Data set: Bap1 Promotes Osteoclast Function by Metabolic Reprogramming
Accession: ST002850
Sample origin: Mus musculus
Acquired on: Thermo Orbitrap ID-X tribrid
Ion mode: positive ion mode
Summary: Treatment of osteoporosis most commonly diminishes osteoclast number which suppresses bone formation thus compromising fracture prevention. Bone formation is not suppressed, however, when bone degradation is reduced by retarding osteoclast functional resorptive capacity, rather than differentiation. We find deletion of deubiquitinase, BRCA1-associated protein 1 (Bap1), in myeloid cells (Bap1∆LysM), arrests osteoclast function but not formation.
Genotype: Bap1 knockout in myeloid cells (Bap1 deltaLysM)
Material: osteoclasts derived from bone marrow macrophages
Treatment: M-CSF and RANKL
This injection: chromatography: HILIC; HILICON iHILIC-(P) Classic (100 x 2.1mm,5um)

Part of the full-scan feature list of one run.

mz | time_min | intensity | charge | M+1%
137.046 | 9.33 | 4.5e3 | - | -
150.077 | 9.33 | 4.4e3 | - | -
115.123 | 9.33 | 4.0e3 | - | -
374.917 | 9.36 | 6.2e4 | - | -
293.177 | 9.36 | 2.6e4 | 2 | 19
416.873 | 9.36 | 2.2e4 | - | -
276.196 | 9.36 | 1.7e4 | - | -
574.827 | 9.36 | 1.3e4 | - | -
266.160 | 9.36 | 1.1e4 | - | -
594.845 | 9.36 | 1.0e4 | - | -
596.809 | 9.36 | 9.8e3 | - | -
714.642 | 9.36 | 7.0e3 | - | -
241.155 | 9.36 | 5.6e3 | - | -
253.964 | 9.36 | 5.3e3 | - | -
225.135 | 9.36 | 3.7e3 | - | -
254.948 | 9.39 | 8.5e3 | - | -
550.869 | 9.39 | 5.7e3 | - | -
382.903 | 9.39 | 5.4e3 | - | -
392.915 | 9.39 | 5.1e3 | - | -
141.091 | 9.39 | 4.7e3 | - | -
183.102 | 9.39 | 4.6e3 | - | -
115.087 | 9.42 | 1.6e5 | - | -
214.647 | 9.42 | 2.2e4 | - | -
178.123 | 9.42 | 9.5e3 | - | -
357.195 | 9.42 | 7.9e3 | - | -
412.873 | 9.42 | 5.2e3 | - | -
186.124 | 9.42 | 4.1e3 | - | -
138.055 | 9.42 | 4.0e3 | - | -
259.975 | 9.42 | 3.8e3 | - | -
146.980 | 9.46 | 1.6e5 | - | -
185.128 | 9.46 | 9.9e3 | - | -
150.091 | 9.46 | 7.8e3 | - | -
88.087 | 9.46 | 7.5e3 | - | -
108.081 | 9.46 | 5.3e3 | - | -
153.077 | 9.46 | 4.9e3 | - | -
158.081 | 9.46 | 3.1e3 | - | -
369.250 | 9.49 | 3.2e4 | 1 | 19
142.061 | 9.49 | 3.0e4 | - | -
98.060 | 9.49 | 1.0e4 | - | -
415.211 | 9.49 | 8.9e3 | - | -
109.101 | 9.49 | 6.6e3 | - | -
94.065 | 9.49 | 6.0e3 | - | -
100.051 | 9.49 | 5.0e3 | - | -
156.102 | 9.49 | 4.5e3 | - | -
182.092 | 9.49 | 4.2e3 | - | -
157.097 | 9.49 | 4.1e3 | - | -
210.112 | 9.49 | 3.2e3 | - | -
132.077 | 9.52 | 1.7e5 | - | -
130.109 | 9.52 | 1.6e5 | 1 | 4
357.250 | 9.52 | 1.2e5 | 1 | 17
179.128 | 9.52 | 2.6e4 | 2 | 13
148.060 | 9.52 | 8.9e3 | - | -
490.764 | 9.52 | 7.1e3 | - | -
162.113 | 9.52 | 6.1e3 | - | -
155.082 | 9.52 | 5.2e3 | - | -
97.040 | 9.52 | 4.6e3 | - | -
271.686 | 9.52 | 4.5e3 | - | -
195.138 | 9.52 | 4.5e3 | - | -
658.826 | 9.52 | 4.2e3 | - | -
258.978 | 9.52 | 2.5e3 | - | -
113.071 | 9.55 | 1.7e4 | - | -
192.088 | 9.55 | 9.0e3 | - | -
273.174 | 9.55 | 8.1e3 | - | -
234.206 | 9.55 | 8.0e3 | - | -
139.050 | 9.55 | 7.0e3 | - | -
111.080 | 9.55 | 6.3e3 | - | -
442.870 | 9.55 | 6.2e3 | - | -
750.790 | 9.55 | 5.5e3 | - | -
211.133 | 9.55 | 5.0e3 | - | -
155.118 | 9.55 | 4.7e3 | - | -
113.082 | 9.55 | 4.6e3 | - | -
237.148 | 9.55 | 4.4e3 | - | -
115.050 | 9.55 | 4.3e3 | - | -
100.087 | 9.55 | 4.2e3 | - | -
434.855 | 9.55 | 3.9e3 | - | -
827.921 | 9.55 | 3.3e3 | 2 | 155
273.671 | 9.58 | 1.5e4 | - | -
114.103 | 9.58 | 1.1e4 | - | -
257.671 | 9.58 | 9.2e3 | - | -
154.061 | 9.58 | 6.6e3 | - | -
283.164 | 9.58 | 6.3e3 | - | -
286.182 | 9.58 | 5.5e3 | - | -
141.102 | 9.58 | 5.2e3 | - | -
153.102 | 9.58 | 4.7e3 | - | -
302.976 | 9.58 | 4.4e3 | - | -
154.097 | 9.58 | 4.2e3 | - | -
393.907 | 9.58 | 4.1e3 | - | -
168.102 | 9.58 | 4.1e3 | - | -
135.092 | 9.58 | 3.6e3 | - | -
214.927 | 9.58 | 3.5e3 | - | -
199.987 | 9.58 | 3.4e3 | - | -
133.063 | 9.62 | 6.8e3 | - | -
150.066 | 9.62 | 4.0e3 | - | -
291.272 | 9.62 | 3.9e3 | - | -
398.875 | 9.62 | 3.2e3 | - | -
243.158 | 9.65 | 8.0e3 | - | -
149.071 | 9.65 | 6.5e3 | - | -
179.093 | 9.65 | 3.5e3 | - | -
228.656 | 9.65 | 3.4e3 | - | -
213.639 | 9.68 | 5.7e3 | - | -
137.071 | 9.71 | 1.2e5 | - | -
133.097 | 9.71 | 7.0e4 | 1 | 5
111.080 | 9.71 | 5.4e3 | - | -
219.994 | 9.71 | 4.2e3 | - | -
142.086 | 9.71 | 3.8e3 | - | -
307.174 | 9.71 | 3.7e3 | - | -
109.065 | 9.71 | 3.4e3 | - | -
113.060 | 9.71 | 2.6e3 | - | -
264.666 | 9.74 | 1.2e4 | - | -
228.146 | 9.74 | 1.0e4 | - | -
70.065 | 9.74 | 9.7e3 | - | -
340.203 | 9.74 | 8.0e3 | - | -
193.133 | 9.74 | 4.7e3 | - | -
728.808 | 9.74 | 3.8e3 | - | -
116.071 | 9.78 | 5.8e4 | 1 | 5
255.097 | 9.78 | 5.1e4 | 1 | 13
222.656 | 9.78 | 1.1e4 | - | -
177.102 | 9.78 | 6.5e3 | - | -
264.679 | 9.78 | 5.9e3 | - | -
119.060 | 9.78 | 5.0e3 | - | -
401.879 | 9.78 | 5.0e3 | - | -
115.088 | 9.78 | 4.7e3 | - | -
105.954 | 9.78 | 4.3e3 | - | -
87.067 | 9.78 | 4.1e3 | - | -
300.202 | 9.78 | 4.0e3 | - | -
280.945 | 9.78 | 3.6e3 | - | -
124.084 | 9.78 | 2.7e3 | - | -
277.926 | 9.81 | 3.8e3 | - | -
106.086 | 9.81 | 3.4e3 | - | -
158.012 | 9.81 | 2.9e3 | - | -
255.945 | 9.84 | 1.3e4 | - | -
139.018 | 9.84 | 1.2e4 | - | -
97.991 | 9.84 | 1.2e4 | - | -
676.712 | 9.84 | 6.4e3 | - | -
181.028 | 9.84 | 4.9e3 | - | -
390.882 | 9.84 | 4.4e3 | - | -
160.076 | 9.87 | 2.9e4 | - | -
234.077 | 9.87 | 1.1e4 | - | -
988.644 | 9.87 | 7.1e3 | - | -
258.920 | 9.87 | 6.9e3 | - | -
142.098 | 9.87 | 6.4e3 | - | -
116.002 | 9.87 | 5.5e3 | - | -
412.864 | 9.87 | 3.9e3 | - | -
169.076 | 9.87 | 3.8e3 | - | -
168.065 | 9.87 | 2.8e3 | - | -
146.980 | 9.91 | 1.3e5 | - | -
84.056 | 9.91 | 5.4e3 | - | -
237.145 | 9.91 | 5.2e3 | - | -
115.089 | 9.91 | 3.4e3 | - | -
572.851 | 9.91 | 3.0e3 | - | -
103.087 | 9.91 | 2.6e3 | - | -
161.128 | 9.94 | 8.6e4 | 1 | 8
144.102 | 9.94 | 3.3e4 | - | -
604.384 | 9.94 | 1.9e4 | - | -
85.076 | 9.94 | 1.5e4 | - | -
84.081 | 9.94 | 9.5e3 | - | -
189.135 | 9.94 | 7.5e3 | - | -
245.161 | 9.94 | 6.2e3 | - | -
140.002 | 9.94 | 5.0e3 | - | -
352.706 | 9.94 | 4.7e3 | - | -
204.138 | 9.94 | 4.1e3 | - | -
239.164 | 9.94 | 3.9e3 | - | -
277.199 | 9.94 | 2.8e3 | - | -
80.049 | 9.97 | 5.0e3 | - | -
154.086 | 9.97 | 4.6e3 | - | -
128.107 | 9.97 | 4.5e3 | - | -
227.128 | 9.97 | 3.7e3 | - | -
460.880 | 9.97 | 3.6e3 | - | -
126.103 | 9.97 | 3.4e3 | - | -
147.055 | 9.97 | 3.3e3 | - | -
618.834 | 9.97 | 3.1e3 | - | -
146.980 | 10.00 | 1.5e5 | - | -
223.649 | 10.00 | 7.8e3 | - | -
152.107 | 10.00 | 7.3e3 | - | -
445.288 | 10.00 | 5.9e3 | - | -
167.082 | 10.00 | 5.8e3 | - | -
317.193 | 10.00 | 4.5e3 | - | -
193.134 | 10.00 | 3.8e3 | - | -
228.159 | 10.00 | 3.5e3 | - | -
405.200 | 10.00 | 3.2e3 | - | -
455.925 | 10.00 | 2.7e3 | - | -
246.181 | 10.03 | 1.3e5 | 1 | 11
223.148 | 10.03 | 3.8e4 | 2 | 24
394.891 | 10.03 | 1.6e4 | - | -
214.634 | 10.03 | 1.1e4 | - | -
428.037 | 10.03 | 9.4e3 | - | -
258.156 | 10.03 | 7.1e3 | - | -
111.080 | 10.03 | 5.9e3 | - | -
418.869 | 10.03 | 4.8e3 | - | -
750.790 | 10.03 | 4.1e3 | - | -
117.102 | 10.03 | 2.7e3 | - | -
179.093 | 10.07 | 4.2e3 | - | -
155.093 | 10.07 | 3.3e3 | - | -
658.827 | 10.10 | 3.7e3 | - | -
138.055 | 10.10 | 3.6e3 | - | -
324.909 | 10.10 | 3.6e3 | - | -
134.118 | 10.10 | 3.5e3 | - | -
258.891 | 10.10 | 3.4e3 | - | -
220.133 | 10.10 | 3.3e3 | - | -
297.242 | 10.10 | 2.8e3 | - | -
114.066 | 10.13 | 8.0e4 | - | -
130.109 | 10.13 | 7.1e4 | - | -
276.930 | 10.13 | 1.6e4 | - | -
298.912 | 10.13 | 1.0e4 | - | -
440.863 | 10.13 | 8.1e3 | - | -
264.899 | 10.13 | 7.3e3 | - | -
482.862 | 10.13 | 5.2e3 | - | -
438.898 | 10.13 | 5.0e3 | - | -
320.894 | 10.13 | 4.8e3 | - | -
180.102 | 10.13 | 4.3e3 | - | -
772.772 | 10.13 | 4.2e3 | - | -
211.133 | 10.13 | 4.2e3 | - | -
137.065 | 10.13 | 4.1e3 | - | -
106.086 | 10.13 | 2.9e3 | - | -
237.148 | 10.13 | 2.5e3 | - | -
146.980 | 10.16 | 1.4e5 | - | -
102.128 | 10.16 | 7.1e4 | - | -
124.087 | 10.16 | 5.9e4 | - | -
284.177 | 10.16 | 1.1e4 | - | -
206.154 | 10.16 | 7.7e3 | - | -
141.113 | 10.16 | 7.3e3 | - | -
434.855 | 10.16 | 4.6e3 | - | -
302.927 | 10.16 | 4.5e3 | - | -
139.098 | 10.16 | 4.3e3 | - | -
116.082 | 10.16 | 4.3e3 | - | -
279.960 | 10.16 | 4.1e3 | - | -
100.087 | 10.16 | 3.4e3 | - | -
393.920 | 10.16 | 3.2e3 | - | -
101.035 | 10.16 | 3.2e3 | - | -
156.102 | 10.16 | 2.9e3 | - | -
313.176 | 10.16 | 2.6e3 | - | -
215.147 | 10.16 | 2.6e3 | - | -
88.112 | 10.19 | 4.0e4 | - | -
136.112 | 10.19 | 5.3e3 | - | -
99.044 | 10.19 | 4.1e3 | - | -
103.087 | 10.19 | 2.9e3 | - | -
173.479 | 10.23 | 1.2e4 | - | -
238.153 | 10.23 | 9.8e3 | - | -
99.068 | 10.23 | 3.6e3 | - | -
181.097 | 10.23 | 3.0e3 | - | -
444.380 | 10.26 | 1.0e4 | - | -
300.202 | 10.26 | 3.7e3 | - | -
116.037 | 10.26 | 3.3e3 | - | -
262.888 | 10.29 | 1.1e5 | - | -
325.161 | 10.29 | 7.1e4 | 1 | 13
433.897 | 10.29 | 6.2e4 | - | -
438.853 | 10.29 | 3.5e4 | - | -
284.870 | 10.29 | 2.6e4 | - | -
592.834 | 10.29 | 1.8e4 | - | -
614.816 | 10.29 | 1.8e4 | - | -
514.858 | 10.29 | 1.7e4 | - | -
460.834 | 10.29 | 1.7e4 | - | -
274.959 | 10.29 | 1.6e4 | - | -
636.798 | 10.29 | 9.8e3 | - | -
475.854 | 10.29 | 9.8e3 | - | -
259.937 | 10.29 | 8.4e3 | - | -
673.796 | 10.29 | 8.4e3 | - | -
306.852 | 10.29 | 8.2e3 | - | -
487.213 | 10.29 | 7.9e3 | - | -
695.778 | 10.29 | 7.1e3 | - | -
347.143 | 10.29 | 6.9e3 | - | -
482.816 | 10.29 | 6.6e3 | - | -
790.780 | 10.29 | 6.1e3 | - | -
524.770 | 10.29 | 6.0e3 | - | -
278.862 | 10.29 | 6.0e3 | - | -
721.507 | 10.29 | 4.9e3 | - | -
609.861 | 10.29 | 4.5e3 | - | -
269.211 | 10.29 | 4.5e3 | - | -
172.097 | 10.29 | 3.2e3 | - | -
519.814 | 10.32 | 9.1e3 | - | -
400.658 | 10.32 | 8.2e3 | 2 | 42
250.941 | 10.32 | 6.9e3 | - | -
480.808 | 10.32 | 6.4e3 | - | -
279.915 | 10.32 | 5.7e3 | - | -
502.790 | 10.32 | 4.9e3 | - | -
321.913 | 10.32 | 2.9e3 | - | -
655.789 | 10.32 | 2.7e3 | - | -
102.128 | 10.35 | 6.3e4 | - | -
252.940 | 10.35 | 6.4e3 | - | -
405.260 | 10.35 | 3.4e3 | - | -
255.159 | 10.35 | 2.8e3 | - | -
115.088 | 10.35 | 2.6e3 | - | -
143.118 | 10.35 | 2.5e3 | - | -
162.009 | 10.39 | 2.1e4 | - | -
562.976 | 10.39 | 9.9e3 | - | -
387.012 | 10.39 | 9.4e3 | - | -
408.994 | 10.39 | 8.0e3 | - | -
584.958 | 10.39 | 7.5e3 | - | -
133.063 | 10.39 | 6.8e3 | - | -
606.940 | 10.39 | 5.4e3 | - | -
722.510 | 10.39 | 2.7e3 | - | -
473.265 | 10.42 | 9.1e3 | - | -
270.148 | 10.42 | 6.9e3 | - | -
445.383 | 10.42 | 3.3e3 | - | -
231.069 | 10.42 | 3.2e3 | - | -
84.081 | 10.45 | 9.8e4 | 1 | 7
521.023 | 10.45 | 2.0e4 | - | -
499.041 | 10.45 | 1.5e4 | - | -
244.140 | 10.45 | 1.4e4 | - | -
191.077 | 10.45 | 1.3e4 | - | -
164.007 | 10.45 | 9.9e3 | - | -
389.023 | 10.45 | 7.4e3 | - | -
405.026 | 10.45 | 5.5e3 | - | -
271.151 | 10.45 | 4.5e3 | - | -
367.028 | 10.45 | 4.3e3 | - | -
179.035 | 10.45 | 3.9e3 | - | -
148.110 | 10.45 | 3.8e3 | - | -
345.046 | 10.45 | 3.8e3 | - | -
123.055 | 10.48 | 1.6e5 | - | -
345.059 | 10.48 | 2.6e4 | - | -
367.041 | 10.48 | 1.7e4 | - | -
543.005 | 10.48 | 1.1e4 | - | -
323.077 | 10.48 | 8.7e3 | - | -
696.987 | 10.48 | 6.1e3 | - | -
718.969 | 10.48 | 4.5e3 | - | -
564.986 | 10.48 | 4.4e3 | - | -
675.004 | 10.48 | 4.1e3 | - | -
210.113 | 10.48 | 3.5e3 | - | -
441.271 | 10.51 | 4.9e3 | - | -
544.968 | 10.51 | 3.5e3 | - | -
271.227 | 10.51 | 3.3e3 | - | -
245.149 | 10.51 | 3.1e3 | - | -
139.123 | 10.51 | 3.1e3 | - | -
137.065 | 10.51 | 2.7e3 | - | -
114.066 | 10.55 | 6.3e4 | - | -
353.939 | 10.55 | 2.6e3 | - | -
102.128 | 10.58 | 6.7e4 | - | -
163.133 | 10.58 | 5.5e3 | - | -
279.960 | 10.58 | 4.9e3 | - | -
412.873 | 10.58 | 4.9e3 | - | -
382.903 | 10.58 | 3.8e3 | - | -
199.152 | 10.58 | 3.2e3 | - | -
139.095 | 10.61 | 1.5e4 | - | -
128.082 | 10.61 | 1.2e4 | - | -
320.894 | 10.61 | 3.8e3 | - | -
71.060 | 10.61 | 3.8e3 | - | -
269.166 | 10.61 | 3.3e3 | - | -
158.092 | 10.64 | 9.3e4 | 1 | 9
175.114 | 10.64 | 2.1e4 | - | -
150.066 | 10.64 | 4.3e3 | - | -
115.070 | 10.64 | 3.1e3 | - | -
173.479 | 10.67 | 2.2e4 | - | -
175.126 | 10.67 | 1.2e4 | - | -
139.075 | 10.67 | 6.3e3 | - | -
135.055 | 10.67 | 5.2e3 | - | -
168.102 | 10.67 | 3.9e3 | - | -
373.053 | 10.67 | 3.2e3 | - | -
174.087 | 10.67 | 2.8e3 | - | -
229.199 | 10.67 | 2.8e3 | - | -
302.927 | 10.67 | 2.6e3 | - | -
130.098 | 10.71 | 1.1e5 | - | -
176.116 | 10.71 | 7.1e4 | 1 | 7
197.101 | 10.71 | 4.6e4 | - | -
373.065 | 10.71 | 2.0e4 | - | -
173.478 | 10.71 | 1.9e4 | - | -
70.065 | 10.71 | 1.9e4 | - | -
219.083 | 10.71 | 1.7e4 | - | -
114.103 | 10.71 | 1.6e4 | - | -
395.047 | 10.71 | 1.3e4 | - | -
214.640 | 10.71 | 1.3e4 | - | -
157.108 | 10.71 | 1.1e4 | - | -
549.029 | 10.71 | 8.1e3 | - | -
141.066 | 10.71 | 7.8e3 | - | -
571.011 | 10.71 | 7.8e3 | - | -
417.029 | 10.71 | 7.5e3 | - | -
143.082 | 10.71 | 7.4e3 | - | -
527.047 | 10.71 | 6.9e3 | - | -
131.129 | 10.71 | 6.1e3 | - | -
212.128 | 10.71 | 6.1e3 | - | -
163.098 | 10.71 | 5.9e3 | - | -
100.024 | 10.71 | 5.8e3 | - | -
377.947 | 10.71 | 5.3e3 | - | -
142.086 | 10.71 | 4.5e3 | - | -
572.975 | 10.71 | 4.4e3 | - | -
180.075 | 10.71 | 4.2e3 | - | -
550.993 | 10.71 | 4.1e3 | - | -
183.113 | 10.71 | 3.6e3 | - | -
746.975 | 10.71 | 3.6e3 | - | -
219.994 | 10.71 | 2.9e3 | - | -
199.108 | 10.71 | 2.9e3 | - | -
140.071 | 10.71 | 2.7e3 | - | -
175.123 | 10.74 | 3.1e4 | - | -
175.128 | 10.74 | 1.4e4 | - | -
175.130 | 10.74 | 6.6e3 | - | -
179.090 | 10.74 | 5.4e3 | - | -
168.077 | 10.74 | 5.4e3 | - | -
87.067 | 10.74 | 5.1e3 | - | -
433.032 | 10.74 | 5.1e3 | - | -
342.855 | 10.74 | 4.9e3 | - | -
179.093 | 10.74 | 4.2e3 | - | -
158.081 | 10.74 | 4.2e3 | - | -
115.050 | 10.74 | 4.2e3 | - | -
175.109 | 10.74 | 4.2e3 | - | -
126.091 | 10.74 | 3.8e3 | - | -
297.242 | 10.74 | 3.4e3 | - | -
116.071 | 10.77 | 7.8e4 | - | -
337.899 | 10.77 | 5.2e4 | - | -
111.055 | 10.77 | 1.4e4 | - | -
87.055 | 10.77 | 6.0e3 | - | -
241.155 | 10.77 | 4.7e3 | - | -
